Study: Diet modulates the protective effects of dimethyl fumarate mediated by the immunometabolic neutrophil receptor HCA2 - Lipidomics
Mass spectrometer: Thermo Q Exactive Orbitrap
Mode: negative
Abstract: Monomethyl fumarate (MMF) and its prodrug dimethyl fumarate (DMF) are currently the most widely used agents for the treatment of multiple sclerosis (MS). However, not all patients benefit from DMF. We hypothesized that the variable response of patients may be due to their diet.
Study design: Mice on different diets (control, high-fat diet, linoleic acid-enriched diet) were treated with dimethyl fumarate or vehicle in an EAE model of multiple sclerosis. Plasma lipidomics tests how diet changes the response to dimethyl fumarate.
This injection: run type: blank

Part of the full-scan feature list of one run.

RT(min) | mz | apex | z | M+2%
23.95 | 984.743 | 2.0e4 | - | -
23.95 | 1486.749 | 2.0e4 | - | -
23.95 | 835.857 | 1.8e4 | - | -
23.95 | 409.312 | 1.8e4 | - | -
23.97 | 1126.897 | 5.1e4 | - | -
23.97 | 1098.866 | 3.7e4 | - | -
23.97 | 867.857 | 3.4e4 | - | -
23.97 | 659.398 | 2.4e4 | - | -
23.97 | 1266.986 | 2.3e4 | - | -
23.97 | 1474.303 | 2.1e4 | - | -
23.97 | 808.840 | 2.0e4 | - | -
23.97 | 916.630 | 1.9e4 | - | -
23.97 | 351.135 | 1.8e4 | - | -
24.00 | 1120.816 | 2.7e4 | - | -
24.00 | 771.523 | 2.5e4 | - | -
24.02 | 966.739 | 2.9e4 | - | -
24.02 | 312.172 | 2.2e4 | - | -
24.02 | 1191.762 | 2.0e4 | - | -
24.02 | 1044.835 | 2.0e4 | - | -
24.02 | 669.369 | 2.0e4 | - | -
24.02 | 1472.732 | 1.9e4 | - | -
24.04 | 309.174 | 2.0e4 | - | -
24.07 | 1100.865 | 2.4e4 | - | -
24.09 | 1124.767 | 4.0e4 | - | -
24.09 | 1409.212 | 2.6e4 | - | -
24.09 | 1126.758 | 2.5e4 | - | -
24.09 | 1175.793 | 2.3e4 | - | -
24.11 | 1435.242 | 3.0e4 | - | -
24.11 | 1182.726 | 1.8e4 | - | -
24.13 | 824.823 | 2.6e4 | - | -
24.13 | 379.157 | 2.2e4 | - | -
24.16 | 1326.733 | 3.7e4 | - | -
24.16 | 919.081 | 3.0e4 | - | -
24.16 | 1112.740 | 2.9e4 | - | -
24.16 | 892.812 | 2.7e4 | - | -
24.16 | 456.910 | 2.1e4 | - | -
24.18 | 1155.931 | 4.6e4 | - | -
24.18 | 1147.817 | 2.6e4 | - | -
24.18 | 778.494 | 2.6e4 | - | -
24.18 | 963.024 | 2.3e4 | - | -
24.18 | 882.646 | 2.2e4 | - | -
24.18 | 936.346 | 2.1e4 | - | -
24.18 | 928.680 | 1.9e4 | - | -
24.18 | 827.586 | 1.9e4 | - | -
24.18 | 672.411 | 1.9e4 | - | -
24.20 | 503.882 | 3.5e4 | - | -
24.20 | 990.783 | 3.5e4 | - | -
24.20 | 971.832 | 3.3e4 | - | -
24.20 | 1114.737 | 3.2e4 | - | -
24.20 | 1251.054 | 3.2e4 | - | -
24.20 | 1150.799 | 3.0e4 | - | -
24.20 | 1437.238 | 2.4e4 | - | -
24.20 | 1129.899 | 2.3e4 | - | -
24.20 | 906.068 | 2.2e4 | - | -
24.20 | 502.849 | 2.1e4 | - | -
24.20 | 924.789 | 2.1e4 | - | -
24.23 | 828.850 | 2.5e4 | - | -
24.23 | 799.554 | 2.0e4 | - | -
24.23 | 933.828 | 1.8e4 | - | -
24.25 | 987.069 | 2.5e4 | - | -
24.25 | 1005.825 | 2.4e4 | - | -
24.27 | 1070.795 | 2.5e4 | - | -
24.29 | 740.894 | 2.4e4 | - | -
24.29 | 1394.718 | 2.3e4 | - | -
24.29 | 480.955 | 2.1e4 | - | -
24.31 | 1030.821 | 2.4e4 | - | -
24.31 | 1354.145 | 2.1e4 | - | -
24.31 | 1138.930 | 2.1e4 | - | -
24.31 | 974.814 | 1.9e4 | - | -
24.31 | 1128.751 | 1.8e4 | - | -
24.34 | 821.842 | 3.0e4 | - | -
24.34 | 1175.793 | 2.5e4 | - | -
24.34 | 1274.756 | 1.9e4 | - | -
24.37 | 1204.774 | 5.7e4 | - | -
24.37 | 1128.898 | 3.4e4 | - | -
24.37 | 895.036 | 2.7e4 | - | -
24.37 | 1213.993 | 2.7e4 | - | -
24.37 | 865.840 | 2.5e4 | - | -
24.37 | 1055.055 | 2.2e4 | - | -
24.37 | 854.614 | 2.2e4 | - | -
24.37 | 949.816 | 2.0e4 | - | -
24.39 | 1193.992 | 5.1e4 | - | -
24.39 | 1239.022 | 4.7e4 | - | -
24.39 | 1446.272 | 3.1e4 | - | -
24.39 | 1352.149 | 2.7e4 | 1 | -
24.39 | 1069.800 | 2.6e4 | - | -
24.39 | 767.868 | 2.5e4 | - | -
24.39 | 1096.775 | 2.0e4 | - | -
24.39 | 752.460 | 1.9e4 | - | -
24.39 | 628.891 | 1.8e4 | - | -
24.39 | 766.920 | 1.8e4 | - | -
24.41 | 1277.082 | 4.5e4 | - | -
24.41 | 1476.723 | 2.5e4 | - | -
24.41 | 434.857 | 2.3e4 | - | -
24.41 | 1059.798 | 2.3e4 | - | -
24.41 | 1464.272 | 2.1e4 | - | -
24.41 | 966.738 | 2.1e4 | - | -
24.43 | 1127.899 | 4.2e4 | - | -
24.43 | 1866.946 | 3.3e4 | - | -
24.43 | 1436.242 | 3.0e4 | - | -
24.43 | 1099.868 | 2.8e4 | - | -
24.43 | 1223.025 | 2.7e4 | - | -
24.43 | 492.916 | 2.6e4 | - | -
24.43 | 992.777 | 2.5e4 | - | -
24.43 | 566.130 | 2.3e4 | - | -
24.43 | 1107.806 | 2.1e4 | - | -
24.43 | 566.901 | 1.9e4 | - | -
24.46 | 798.846 | 5.1e4 | - | -
24.46 | 1298.086 | 3.6e4 | - | -
24.46 | 937.839 | 3.2e4 | - | -
24.46 | 957.816 | 2.7e4 | - | -
24.46 | 1105.812 | 2.6e4 | - | -
24.46 | 690.413 | 2.3e4 | - | -
24.46 | 799.554 | 2.3e4 | - | -
24.46 | 497.168 | 2.3e4 | - | -
24.46 | 956.711 | 2.2e4 | - | -
24.46 | 1548.371 | 2.1e4 | - | -
24.46 | 756.505 | 1.9e4 | 3 | -
24.48 | 720.828 | 2.5e4 | - | -
24.48 | 1266.986 | 2.2e4 | - | -
24.48 | 916.630 | 2.1e4 | - | -
24.48 | 606.899 | 1.9e4 | - | -
24.48 | 657.866 | 1.7e4 | - | -
24.50 | 1445.268 | 2.7e4 | - | -
24.50 | 1134.797 | 2.5e4 | - | -
24.50 | 888.599 | 2.2e4 | - | -
24.52 | 1192.989 | 5.7e4 | - | -
24.52 | 699.480 | 3.1e4 | - | -
24.52 | 1206.772 | 3.0e4 | - | -
24.52 | 1361.176 | 2.8e4 | - | -
24.52 | 1279.086 | 2.6e4 | - | -
24.52 | 855.835 | 2.5e4 | - | -
24.52 | 632.925 | 2.4e4 | - | -
24.52 | 1435.239 | 2.4e4 | - | -
24.55 | 719.860 | 4.4e4 | - | -
24.55 | 964.826 | 3.4e4 | - | -
24.55 | 1218.785 | 2.9e4 | - | -
24.55 | 835.857 | 2.5e4 | - | -
24.55 | 1270.055 | 2.5e4 | - | -
24.55 | 1196.744 | 2.3e4 | - | -
24.55 | 672.907 | 2.3e4 | - | -
24.55 | 1328.728 | 2.2e4 | - | -
24.55 | 1137.787 | 2.2e4 | - | -
24.57 | 768.900 | 2.4e4 | - | -
24.57 | 604.872 | 2.2e4 | - | -
24.59 | 1039.820 | 3.4e4 | - | -
24.59 | 1003.833 | 3.4e4 | - | -
24.59 | 984.841 | 2.7e4 | - | -
24.59 | 624.804 | 2.0e4 | - | -
24.59 | 480.954 | 1.7e4 | - | -
24.59 | 711.839 | 1.7e4 | - | -
24.61 | 976.847 | 2.5e4 | - | -
24.64 | 1095.820 | 2.9e4 | - | -
24.64 | 1012.839 | 2.2e4 | - | -
24.64 | 634.889 | 2.2e4 | - | -
24.64 | 759.061 | 2.1e4 | - | -
24.64 | 1041.806 | 2.0e4 | - | -
24.66 | 824.823 | 2.1e4 | - | -
24.66 | 808.840 | 2.0e4 | - | -
24.68 | 810.863 | 4.2e4 | - | -
24.68 | 605.757 | 2.7e4 | - | -
24.68 | 604.919 | 2.7e4 | - | -
24.68 | 1217.778 | 2.5e4 | - | -
24.68 | 808.880 | 2.4e4 | - | -
24.68 | 634.118 | 2.3e4 | - | -
24.68 | 761.861 | 2.2e4 | - | -
24.70 | 901.852 | 4.3e4 | - | -
24.70 | 1079.830 | 3.6e4 | - | -
24.70 | 1389.206 | 3.3e4 | - | -
24.70 | 1030.819 | 3.2e4 | - | -
24.70 | 1965.933 | 2.9e4 | - | -
24.70 | 740.894 | 2.9e4 | - | -
24.70 | 1205.782 | 2.8e4 | - | -
24.70 | 1059.798 | 2.4e4 | - | -
24.70 | 1279.086 | 2.3e4 | - | -
24.70 | 1052.830 | 2.1e4 | - | -
24.70 | 453.927 | 2.1e4 | - | -
24.70 | 526.895 | 2.1e4 | - | -
24.70 | 1202.785 | 1.7e4 | - | -
24.73 | 1192.757 | 3.3e4 | - | -
24.73 | 908.860 | 3.2e4 | - | -
24.73 | 1285.762 | 3.0e4 | - | -
24.73 | 828.850 | 3.0e4 | - | -
24.73 | 1157.930 | 2.7e4 | - | -
24.73 | 1191.763 | 2.5e4 | - | -
24.73 | 1100.800 | 2.4e4 | - | -
24.73 | 729.863 | 2.0e4 | - | -
24.75 | 783.835 | 4.5e4 | - | -
24.75 | 1194.995 | 3.7e4 | - | -
24.75 | 1138.787 | 2.7e4 | - | -
24.75 | 702.105 | 2.5e4 | - | -
24.75 | 1194.747 | 2.5e4 | - | -
24.75 | 799.554 | 2.4e4 | - | -
24.75 | 906.068 | 2.4e4 | - | -
24.75 | 767.868 | 2.3e4 | - | -
24.75 | 1473.298 | 2.1e4 | 1 | -
24.75 | 818.554 | 1.9e4 | - | -
24.77 | 659.398 | 2.8e4 | - | -
24.77 | 723.434 | 1.9e4 | - | -
24.77 | 707.428 | 1.8e4 | - | -
